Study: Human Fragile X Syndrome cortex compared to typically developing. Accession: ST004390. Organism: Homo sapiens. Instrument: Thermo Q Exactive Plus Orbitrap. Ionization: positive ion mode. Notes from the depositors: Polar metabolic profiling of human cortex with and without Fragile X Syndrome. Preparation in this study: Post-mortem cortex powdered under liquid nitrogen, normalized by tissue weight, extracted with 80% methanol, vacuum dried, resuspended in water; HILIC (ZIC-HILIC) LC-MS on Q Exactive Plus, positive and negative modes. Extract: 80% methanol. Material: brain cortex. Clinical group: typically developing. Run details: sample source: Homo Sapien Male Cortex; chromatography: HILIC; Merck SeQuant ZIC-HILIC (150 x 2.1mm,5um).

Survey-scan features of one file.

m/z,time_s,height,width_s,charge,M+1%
85.077,806,9.4e4,33,-,-
932.771,806,8.8e4,12,-,-
884.944,808,1.2e5,10,-,-
175.096,808,1.0e5,14,-,-
934.109,809,9.9e4,19,-,-
116.062,811,5.6e4,7,-,-
884.892,812,1.3e5,19,-,-
934.218,815,1.1e5,19,-,-
127.087,815,5.7e4,29,-,-
159.149,815,4.8e4,16,-,-
714.892,816,1.1e5,16,-,-
884.524,818,1.6e5,28,-,-
158.083,818,9.9e4,35,-,-
243.185,818,6.3e4,25,-,-
105.074,818,5.5e4,66,-,-
840.499,819,1.1e5,12,-,-
884.470,819,8.7e4,31,-,-
161.128,819,4.8e4,17,-,-
933.941,821,2.1e5,23,-,-
988.348,821,1.3e5,22,-,-
140.011,821,5.8e4,20,-,-
189.135,822,5.6e5,22,-,-
659.824,822,1.1e5,17,-,-
659.979,822,7.8e4,18,-,-
130.123,822,4.5e4,12,-,-
99.092,824,6.1e4,19,-,-
241.180,825,5.4e4,36,-,-
160.170,825,4.1e4,16,-,-
840.649,828,8.3e4,12,-,-
113.071,828,6.0e4,26,-,-
164.128,828,4.8e4,7,-,-
212.105,828,4.1e4,6,-,-
81.070,828,4.1e4,19,-,-
690.979,830,7.8e4,16,-,-
112.095,830,5.5e4,23,-,-
122.027,830,4.6e4,16,-,-
123.081,832,6.1e4,57,-,-
659.670,834,1.1e5,16,-,-
219.174,834,4.6e4,16,-,-
884.629,835,1.3e5,12,-,-
714.474,835,7.4e4,9,-,-
761.197,837,2.2e5,15,-,-
240.142,837,5.6e4,35,-,-
988.937,838,1.6e5,26,-,-
761.320,838,1.5e5,15,-,-
811.874,838,8.5e4,12,-,-
716.478,838,7.4e4,12,-,-
932.887,838,5.4e4,16,-,-
188.130,838,4.0e4,12,-,-
716.715,840,7.4e4,7,-,-
222.112,840,5.0e4,15,-,-
124.076,840,4.5e4,16,-,-
305.218,841,1.7e5,53,-,-
761.132,841,1.0e5,19,-,-
812.142,843,1.5e5,7,-,-
716.596,843,1.1e5,13,-,-
761.258,844,1.3e5,25,-,-
933.494,844,1.1e5,15,-,-
101.116,844,4.8e4,13,-,-
761.383,846,1.9e5,13,-,-
811.941,846,1.3e5,19,-,-
213.094,846,4.4e4,26,-,-
812.072,847,1.2e5,13,-,-
812.008,847,1.1e5,31,-,-
118.091,847,5.6e4,10,-,-
76.076,849,7.4e4,86,-,-
201.972,849,4.7e4,9,-,-
109.076,849,3.7e4,16,-,-
748.315,850,4.7e4,12,-,-
169.134,850,4.0e4,15,-,-
96.958,851,5.4e4,19,-,-
761.447,853,1.0e5,20,-,-
884.839,853,8.0e4,37,-,-
106.087,854,5.7e4,56,-,-
143.154,854,4.3e4,23,-,-
251.200,854,4.3e4,20,-,-
202.217,854,4.3e4,12,-,-
314.269,854,4.2e4,12,-,-
988.997,856,1.3e5,20,-,-
164.128,856,4.5e4,26,-,-
139.050,857,5.3e4,69,-,-
934.107,859,8.2e4,12,-,-
134.118,859,4.4e4,12,-,-
222.112,859,4.0e4,12,-,-
714.808,860,6.9e4,9,-,-
75.056,860,4.5e4,16,-,-
330.073,860,4.2e4,18,-,-
255.231,860,3.9e4,15,-,-
119.086,862,7.2e5,18,-,-
933.830,863,2.9e5,10,-,-
884.470,863,8.4e4,16,-,-
118.083,863,6.9e4,19,-,-
212.087,863,6.5e4,13,-,-
172.112,863,5.9e4,115,-,-
172.133,863,5.9e4,20,-,-
118.091,863,5.3e4,50,-,-
99.092,863,5.2e4,19,-,-
102.055,863,5.1e4,35,-,-
172.097,863,4.3e4,16,-,-
169.097,863,4.0e4,37,-,-
